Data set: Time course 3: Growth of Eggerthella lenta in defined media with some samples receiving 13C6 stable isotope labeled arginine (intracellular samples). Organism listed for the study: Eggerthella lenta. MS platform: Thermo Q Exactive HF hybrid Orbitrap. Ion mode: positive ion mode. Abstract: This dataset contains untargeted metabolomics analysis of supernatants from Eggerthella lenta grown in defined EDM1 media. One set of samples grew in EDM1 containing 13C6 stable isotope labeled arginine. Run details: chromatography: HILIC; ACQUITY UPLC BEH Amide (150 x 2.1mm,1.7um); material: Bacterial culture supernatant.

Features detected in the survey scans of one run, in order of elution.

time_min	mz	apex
1.72	333.3193	6.5e4
1.72	153.1388	6.0e4
1.72	246.2426	4.7e4
1.72	223.0544	4.7e4
1.72	183.9621	4.2e4
1.72	368.7937	4.0e4
1.72	540.7243	3.9e4
1.72	146.0965	3.7e4
1.72	509.7207	3.0e4
1.73	78.0422	6.8e4
1.73	98.0136	4.3e4
1.73	394.7928	3.3e4
1.74	183.9849	1.6e5
1.74	146.0601	1.2e5
1.74	174.1129	6.7e4
1.74	90.5071	5.4e4
1.74	146.9731	5.2e4
1.74	343.2124	4.0e4
1.75	156.1021	1.0e5
1.75	214.9771	8.0e4
1.75	117.1105	4.7e4
1.77	144.9925	5.6e4
1.77	283.1753	9.0e4
1.77	144.9504	4.6e4
1.77	64.0160	3.8e4
1.78	300.2021	2.8e5
1.78	214.0532	1.0e5
1.78	183.0318	7.2e4
1.78	212.1649	5.4e4
1.78	109.0225	5.3e4
1.78	167.0896	5.0e4
1.78	158.9980	4.5e4
1.78	127.9754	4.4e4
1.78	145.9893	3.8e4
1.78	178.0353	3.2e4
1.78	170.1737	3.0e4
1.79	200.0746	4.5e4
1.80	197.1688	7.2e4
1.80	245.2666	6.3e4
1.80	390.7974	5.9e4
1.80	218.0911	5.1e4
1.80	119.9753	4.8e4
1.80	198.1598	4.4e4
1.80	89.1074	4.1e4
1.80	164.1072	4.0e4
1.80	112.9669	3.4e4
1.80	182.1538	3.2e4
1.81	344.2280	1.9e5
1.81	224.9884	1.1e5
1.81	228.2324	6.6e4
1.81	234.1152	6.6e4
1.81	178.9905	6.2e4
1.81	158.0348	4.9e4
1.83	241.2279	5.7e4
1.83	184.5398	5.3e4
1.83	214.1327	5.2e4
1.83	128.9631	4.9e4
1.83	145.0973	4.1e4
1.83	197.9800	3.7e4
1.84	214.1122	2.1e5
1.84	99.0137	1.0e5
1.84	74.0847	9.6e4
1.84	99.9693	8.8e4
1.84	198.1961	8.6e4
1.84	182.9398	8.0e4
1.84	155.1544	6.0e4
1.84	74.1017	5.8e4
1.84	98.0136	5.2e4
1.84	112.0758	5.1e4
1.84	80.0496	3.9e4
1.84	316.7973	3.7e4
1.84	201.8654	3.6e4
1.84	290.9127	3.3e4
1.84	146.0964	3.0e4
1.85	214.0340	3.0e5
1.85	338.3419	6.1e4
1.85	213.9740	4.7e4
1.85	302.9161	3.0e4
1.85	214.2033	4.0e4
1.85	343.2121	3.3e4
1.85	198.1336	3.1e4
1.86	141.9904	9.1e4
1.86	140.9668	9.0e4
1.86	198.1739	7.1e4
1.86	187.0168	5.1e4
1.86	115.0948	4.7e4
1.86	223.0544	4.2e4
1.86	337.1212	3.8e4
1.86	161.9736	3.0e4
1.88	99.0137	7.0e4
1.88	146.9734	5.3e4
1.88	97.9654	5.0e4
1.88	437.1785	3.5e4
1.89	214.1457	3.0e5
1.89	141.9525	2.6e5
1.89	144.9757	1.2e5
1.89	197.1677	8.5e4
1.89	217.0980	6.2e4
1.89	437.8151	4.4e4
1.89	148.0983	3.6e4
1.89	109.0762	3.3e4
1.89	84.9458	2.9e4
1.90	214.0560	6.4e4
1.90	314.0145	3.9e4
1.90	84.0445	3.7e4
1.91	105.0699	4.7e4
1.91	122.9640	3.6e4
1.91	183.9622	3.6e4
1.91	146.9548	3.4e4
1.91	111.5215	3.0e4
1.92	109.0225	5.3e4
1.92	88.0951	4.9e4
1.92	293.8823	4.0e4
1.93	183.9849	1.6e5
1.93	432.2807	6.8e4
1.93	194.1181	3.6e4
1.94	214.0503	7.6e4
1.94	184.1336	6.1e4
1.94	246.2428	5.8e4
1.94	110.0602	4.5e4
1.94	212.1649	4.5e4
1.94	146.0965	4.4e4
1.94	100.0393	4.1e4
1.94	213.1972	4.1e4
1.94	462.1467	3.9e4
1.94	80.0496	3.4e4
1.95	219.0482	4.9e4
1.95	90.0914	3.5e4
1.95	230.2478	1.4e5
1.95	226.0124	1.1e5
1.95	115.0947	3.7e4
1.96	198.1769	3.0e5
1.96	233.1220	6.5e4
1.96	182.9691	6.4e4
1.96	286.2741	5.3e4
1.96	182.0220	4.4e4
1.96	224.9924	3.2e4
1.96	135.1017	3.1e4
1.97	214.1493	2.7e5
1.97	214.0356	1.9e5
1.97	213.2080	9.7e4
1.97	214.9768	9.4e4
1.97	214.0603	8.8e4
1.97	214.1225	6.9e4
1.97	154.1340	5.2e4
1.97	159.1493	5.1e4
1.97	371.3158	4.5e4
1.97	196.1223	4.0e4
1.97	298.8933	3.4e4
1.97	200.2370	3.1e4
1.98	141.9534	2.8e5
1.98	182.9777	1.9e5
2.00	182.9945	2.1e5
2.00	234.1154	5.2e4
2.01	139.9987	1.4e5
2.01	99.0137	9.1e4
2.01	196.1867	6.3e4
2.01	437.8158	5.0e4
2.01	98.0137	4.0e4
2.01	139.9926	3.7e4
2.01	184.5399	3.5e4
2.01	305.2883	1.6e5
2.01	237.2323	4.8e4
2.01	159.1687	4.2e4
2.03	227.1754	5.2e4
2.03	181.0150	4.9e4
2.03	356.0440	3.8e4
2.03	215.1502	3.7e4
2.03	144.0810	3.6e4
2.03	112.9669	3.1e4
2.03	89.0791	3.0e4
2.04	144.9904	8.1e4
2.04	109.5153	2.9e4
2.05	182.9687	5.8e4
2.05	146.9735	5.5e4
2.05	183.0332	4.6e4
2.05	119.9753	3.7e4
2.05	127.1230	3.4e4
2.06	99.9692	6.6e4
2.06	117.9597	6.4e4
2.06	214.1314	6.2e4
2.06	183.9622	3.4e4
2.07	144.9759	1.4e5
2.07	182.9977	9.9e4
2.07	99.0137	8.6e4
2.07	74.1085	7.8e4
2.07	145.0973	5.6e4
2.07	297.9174	5.5e4
2.07	215.1088	5.2e4
2.07	159.0268	5.0e4
2.07	143.1180	4.9e4
2.07	178.9904	3.4e4
2.07	128.9631	3.4e4
2.07	316.7972	3.3e4
2.08	214.0576	1.2e5
2.08	363.7898	5.4e4
2.08	141.9721	3.9e4
2.09	141.9535	3.1e5
2.09	214.0311	3.0e5
2.09	182.9694	7.2e4
